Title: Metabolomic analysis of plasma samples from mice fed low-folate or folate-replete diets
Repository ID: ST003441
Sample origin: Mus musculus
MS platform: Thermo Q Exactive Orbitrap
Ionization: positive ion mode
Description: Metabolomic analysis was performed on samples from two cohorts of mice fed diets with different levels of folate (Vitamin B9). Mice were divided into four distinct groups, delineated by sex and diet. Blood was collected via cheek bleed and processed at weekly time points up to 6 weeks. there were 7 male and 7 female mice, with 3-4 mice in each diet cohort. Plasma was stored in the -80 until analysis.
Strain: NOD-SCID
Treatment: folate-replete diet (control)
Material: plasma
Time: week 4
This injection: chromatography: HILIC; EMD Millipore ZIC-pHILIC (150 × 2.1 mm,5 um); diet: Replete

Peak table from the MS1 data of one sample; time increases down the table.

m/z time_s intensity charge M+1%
362.138 484 3.3e5 - -
991.319 484 3.2e5 - -
301.083 484 2.3e5 - -
206.045 484 2.2e5 - -
645.466 484 1.8e5 - -
826.156 485 8.8e5 - -
875.332 485 7.8e5 - -
266.111 485 6.6e5 - -
262.128 485 2.2e5 - -
189.113 485 2.2e5 - -
782.885 486 8.2e5 - -
315.082 486 5.2e5 - -
743.991 486 4.2e5 - -
929.176 486 3.5e5 - -
824.543 486 3.2e5 - -
824.596 486 2.5e5 - -
198.124 486 2.0e5 - -
826.212 487 5.2e5 - -
303.118 487 4.8e5 - -
674.900 487 3.7e5 - -
645.553 487 2.2e5 - -
833.585 487 2.1e5 - -
708.467 489 7.5e5 - -
676.355 489 6.4e5 - -
646.732 489 5.1e5 - -
84.285 489 3.8e5 - -
674.629 489 2.9e5 - -
973.032 489 2.8e5 - -
772.582 489 2.6e5 - -
619.827 489 2.5e5 - -
674.944 489 2.3e5 - -
620.037 489 2.2e5 - -
614.180 489 2.1e5 - -
385.128 490 1.9e5 - -
708.278 491 9.7e5 - -
743.540 491 6.4e5 - -
197.090 491 4.9e5 - -
874.754 491 4.2e5 - -
646.819 491 4.1e5 - -
706.752 491 3.4e5 - -
742.186 491 3.0e5 - -
674.855 491 2.6e5 - -
134.081 491 2.5e5 - -
322.847 491 2.1e5 - -
676.174 492 9.1e5 - -
782.725 492 8.3e5 - -
148.097 492 8.0e5 - -
674.670 492 2.4e5 - -
123.040 492 2.4e5 - -
707.418 492 2.2e5 - -
972.253 492 1.8e5 - -
743.491 493 5.3e5 - -
803.231 493 4.7e5 - -
112.076 493 2.7e5 - -
803.348 495 4.0e5 - -
708.564 495 4.0e5 - -
871.625 495 3.4e5 2 57
706.895 495 3.4e5 - -
74.024 495 1.8e5 - -
969.361 495 1.8e5 - -
803.113 495 1.7e5 - -
675.992 496 7.2e5 - -
173.092 496 6.8e5 - -
708.516 496 6.4e5 - -
676.402 496 5.4e5 - -
927.239 496 2.2e5 - -
743.691 497 8.3e5 - -
674.808 497 5.1e5 - -
790.616 497 1.9e5 - -
676.219 498 8.8e5 - -
646.776 498 6.6e5 - -
742.290 498 6.0e5 - -
826.101 498 5.4e5 - -
246.181 498 3.5e5 - -
929.302 498 3.1e5 - -
742.638 498 2.3e5 - -
172.067 498 2.1e5 - -
783.148 498 1.8e5 - -
676.037 499 5.8e5 - -
674.944 499 4.0e5 - -
825.988 499 4.0e5 - -
186.124 499 1.7e5 - -
343.161 499 1.6e5 - -
707.655 500 4.0e5 - -
646.732 500 4.0e5 - -
744.488 500 3.7e5 - -
758.884 500 3.5e5 - -
782.620 502 5.6e5 - -
743.892 502 5.4e5 - -
646.863 502 4.9e5 - -
853.557 502 4.2e5 - -
213.000 502 3.9e5 - -
929.426 502 3.6e5 - -
269.111 502 2.6e5 - -
782.938 503 5.7e5 - -
988.587 503 3.2e5 3 126
313.176 503 1.7e5 - -
423.183 503 1.6e5 - -
782.884 504 6.0e5 - -
826.324 504 4.8e5 - -
706.991 504 4.7e5 - -
169.036 504 4.7e5 - -
803.290 504 4.3e5 - -
708.086 504 4.1e5 - -
853.307 504 4.0e5 - -
874.930 504 3.9e5 - -
646.599 504 2.3e5 - -
803.526 504 2.2e5 - -
152.128 504 1.9e5 - -
248.170 504 1.5e5 - -
520.275 505 6.1e5 2 44
334.139 505 5.3e5 - -
707.037 505 5.0e5 - -
853.433 505 3.9e5 - -
742.238 505 3.6e5 - -
168.077 505 2.3e5 - -
742.840 505 2.0e5 - -
184.064 505 1.7e5 - -
348.176 506 7.6e5 - -
346.160 506 2.7e5 - -
205.068 507 9.5e5 - -
247.058 507 7.2e5 - -
271.092 507 6.9e5 - -
139.050 507 4.5e5 - -
674.988 507 3.0e5 - -
829.223 507 2.6e5 - -
758.827 507 2.5e5 - -
276.144 507 2.3e5 - -
383.204 507 2.3e5 - -
269.040 507 2.2e5 - -
929.174 507 1.9e5 - -
614.180 507 1.8e5 - -
181.033 509 3.6e5 - -
800.612 509 1.7e5 - -
203.015 510 5.6e5 - -
853.369 510 4.8e5 - -
744.728 510 4.2e5 - -
127.050 510 4.1e5 - -
742.187 510 3.8e5 - -
750.439 510 3.5e5 - -
826.435 510 3.3e5 - -
710.693 510 2.8e5 - -
230.102 510 2.8e5 - -
188.103 510 2.3e5 - -
708.467 511 2.9e5 - -
782.014 511 2.6e5 - -
710.875 511 2.4e5 - -
203.103 511 2.3e5 - -
126.091 511 1.7e5 - -
257.149 511 1.7e5 - -
262.128 512 8.9e5 - -
90.055 512 4.4e5 - -
853.494 512 3.5e5 - -
988.700 512 3.4e5 - -
176.128 512 2.3e5 - -
134.081 513 4.8e5 - -
822.908 513 4.6e5 - -
868.512 513 3.3e5 - -
674.852 513 3.1e5 - -
744.441 513 2.8e5 - -
680.054 513 2.2e5 - -
263.111 513 2.1e5 - -
749.484 513 2.0e5 2 139
779.510 513 1.9e5 - -
219.027 513 1.8e5 - -
400.244 513 1.6e5 - -
750.247 514 3.7e5 - -
782.061 514 2.5e5 - -
742.088 514 2.2e5 - -
715.946 514 2.1e5 - -
669.179 516 4.9e5 1 43
781.662 516 4.6e5 - -
743.791 516 2.8e5 - -
222.085 516 2.7e5 - -
826.489 516 2.3e5 - -
910.198 516 2.3e5 - -
716.374 516 1.9e5 - -
385.003 516 1.7e5 - -
303.118 516 1.7e5 - -
86.951 516 1.2e5 - -
247.140 517 6.2e5 - -
154.098 517 3.7e5 - -
910.393 517 2.6e5 - -
136.087 517 2.1e5 - -
772.582 517 2.0e5 - -
991.187 517 2.0e5 - -
674.671 517 1.9e5 - -
182.093 517 1.7e5 - -
212.087 518 8.6e5 - -
248.113 518 6.5e5 - -
169.036 518 4.0e5 - -
295.129 518 3.7e5 - -
264.108 518 1.4e5 - -
150.027 518 1.4e5 - -
744.537 519 5.4e5 - -
929.488 519 3.6e5 - -
313.983 519 3.5e5 - -
322.106 519 3.3e5 - -
844.312 519 3.0e5 - -
750.297 520 3.7e5 - -
975.139 520 2.1e5 - -
80.948 520 2.0e5 - -
380.048 522 7.9e5 1 16
868.568 522 3.5e5 - -
910.262 522 3.3e5 - -
822.856 522 3.1e5 - -
379.051 522 2.9e5 - -
173.154 522 1.3e5 - -
868.736 524 3.2e5 - -
446.053 525 9.5e5 - -
501.054 525 6.6e5 - -
336.053 525 6.4e5 - -
448.050 525 6.2e5 - -
490.120 525 5.3e5 - -
177.043 525 5.0e5 - -
342.044 525 4.0e5 - -
503.051 525 2.9e5 - -
283.050 525 2.9e5 - -
333.098 525 2.9e5 - -
489.123 525 2.7e5 - -
444.056 526 9.2e5 - -
499.057 526 9.1e5 - -
717.059 526 6.4e5 - -
497.060 526 5.8e5 - -
709.071 526 5.4e5 - -
179.041 526 5.1e5 - -
97.028 526 4.5e5 - -
285.047 526 4.3e5 - -
719.056 526 4.0e5 - -
442.059 526 3.5e5 - -
391.053 526 3.4e5 - -
274.092 526 3.3e5 - -
287.044 526 2.9e5 - -
744.775 526 1.9e5 - -
660.063 526 1.5e5 - -
329.005 526 1.4e5 - -
162.076 527 8.7e5 - -
163.060 527 7.8e5 - -
127.039 527 6.4e5 - -
213.094 527 5.9e5 - -
144.066 527 5.7e5 - -
130.050 527 3.2e5 - -
234.097 527 3.0e5 - -
174.076 527 2.7e5 - -
822.751 527 2.2e5 - -
495.076 528 9.6e5 - -
781.911 528 6.5e5 - -
782.832 528 5.8e5 - -
84.285 528 5.5e5 - -
323.000 528 5.3e5 - -
87.399 528 4.3e5 - -
781.712 530 9.5e5 - -
286.140 530 8.6e5 - -
445.163 530 7.5e5 - -
84.044 530 6.7e5 - -
875.127 530 4.9e5 - -
813.683 530 4.2e5 - -
787.711 531 7.5e5 - -
156.069 531 7.3e5 - -
782.013 531 6.5e5 - -
369.224 531 5.9e5 - -
235.080 531 5.3e5 - -
308.114 531 4.8e5 - -
751.343 531 4.5e5 - -
259.025 532 9.1e5 - -
744.441 532 8.0e5 - -
822.961 532 6.4e5 - -
822.697 533 9.3e5 - -
258.092 533 8.4e5 - -
83.060 533 8.2e5 - -
373.068 533 6.0e5 - -
95.060 534 1.0e6 - -
873.525 534 8.1e5 - -
873.276 535 1.0e6 - -
284.106 535 7.4e5 - -
156.025 535 5.4e5 - -
86.096 535 4.9e5 - -
829.489 537 9.8e5 - -
968.806 537 9.0e5 - -
970.698 537 8.4e5 - -
868.401 537 8.3e5 - -
115.050 537 7.6e5 - -
156.082 537 7.5e5 - -
515.213 538 9.5e5 - -
872.990 538 9.0e5 - -
87.079 538 8.6e5 - -
750.042 538 7.6e5 - -
676.216 538 7.5e5 - -
759.108 538 5.8e5 - -
93.045 538 4.9e5 - -
221.018 539 6.4e5 - -
747.245 539 5.8e5 - -
970.364 540 1.0e6 - -
790.993 540 8.3e5 - -
750.534 541 8.9e5 - -
968.472 541 7.5e5 - -
117.076 541 5.8e5 - -
750.245 543 1.0e6 - -
716.238 543 9.5e5 - -
875.131 543 5.2e5 - -
926.722 543 5.0e5 - -
873.628 545 5.5e5 - -
675.135 545 3.7e5 - -
252.078 546 6.7e5 - -
406.079 546 4.9e5 - -
374.092 546 3.9e5 - -
457.171 546 3.0e5 - -
787.864 547 9.4e5 - -
743.591 547 7.3e5 - -
602.190 547 7.2e5 - -
750.148 547 4.5e5 - -
496.339 547 4.0e5 - -
706.991 547 3.8e5 - -
708.419 548 8.9e5 - -
186.106 548 5.8e5 - -
872.993 548 5.5e5 3 84
435.057 548 3.6e5 - -
162.076 548 3.5e5 - -
787.963 549 9.4e5 - -
495.075 549 8.2e5 - -
469.079 549 7.4e5 - -
247.129 549 7.2e5 - -
759.211 549 6.8e5 - -
323.000 549 5.6e5 - -
212.084 549 5.3e5 - -
751.393 549 3.7e5 - -
813.681 549 3.6e5 - -
213.094 549 3.3e5 - -
836.609 549 3.2e5 - -
131.107 549 3.2e5 - -
579.151 549 2.8e5 - -
420.319 549 2.6e5 - -
301.074 550 7.8e5 - -
383.115 550 5.7e5 - -
918.327 550 4.9e5 - -
84.285 550 4.5e5 - -
494.079 550 3.9e5 - -
219.026 550 3.9e5 - -
249.144 552 6.4e5 - -
968.694 552 5.0e5 - -
853.559 552 3.7e5 - -
212.104 552 3.6e5 - -
87.399 552 3.4e5 - -
145.050 552 2.7e5 - -
335.095 552 2.6e5 - -
734.568 553 3.9e5 - -
206.048 553 3.7e5 - -
302.134 553 2.7e5 - -
704.577 553 2.6e5 - -
780.550 554 5.9e5 1 48
750.295 554 4.7e5 - -
326.132 554 3.3e5 - -
112.087 555 7.6e5 - -
331.111 555 6.7e5 - -
710.830 555 5.4e5 - -
832.582 555 3.4e5 - -
132.102 556 9.2e5 - -
357.107 556 7.5e5 - -
744.393 556 6.5e5 - -
144.066 556 4.6e5 - -
85.028 556 4.5e5 - -
161.092 556 3.6e5 - -
160.108 556 3.3e5 - -
369.351 556 3.1e5 - -
191.040 557 9.1e5 - -
286.151 557 3.5e5 - -
154.100 557 2.6e5 - -
130.056 558 8.9e5 - -
147.084 558 7.7e5 - -
114.091 558 7.6e5 - -
735.472 558 4.0e5 - -
681.949 560 9.4e5 - -
749.689 560 7.7e5 - -
970.475 560 7.0e5 - -
130.043 560 6.0e5 - -
787.712 560 5.8e5 - -
358.164 561 9.2e5 - -
293.145 561 7.4e5 - -
822.643 561 5.0e5 - -
750.044 561 4.2e5 - -
744.917 561 3.7e5 - -
750.582 561 3.7e5 - -
123.040 561 3.0e5 - -
85.052 561 2.8e5 - -
797.116 561 2.5e5 - -
835.603 562 9.4e5 - -
744.775 562 9.4e5 - -
744.680 562 8.0e5 - -
173.092 562 6.2e5 - -
177.123 562 4.5e5 - -
166.098 562 3.5e5 - -
829.436 562 3.1e5 - -
192.168 562 2.9e5 - -
853.243 562 2.7e5 - -
311.123 563 9.8e5 - -
970.138 563 4.7e5 - -
968.362 563 4.0e5 3 103
708.278 564 8.7e5 - -
744.727 564 6.9e5 - -
681.857 564 6.3e5 - -
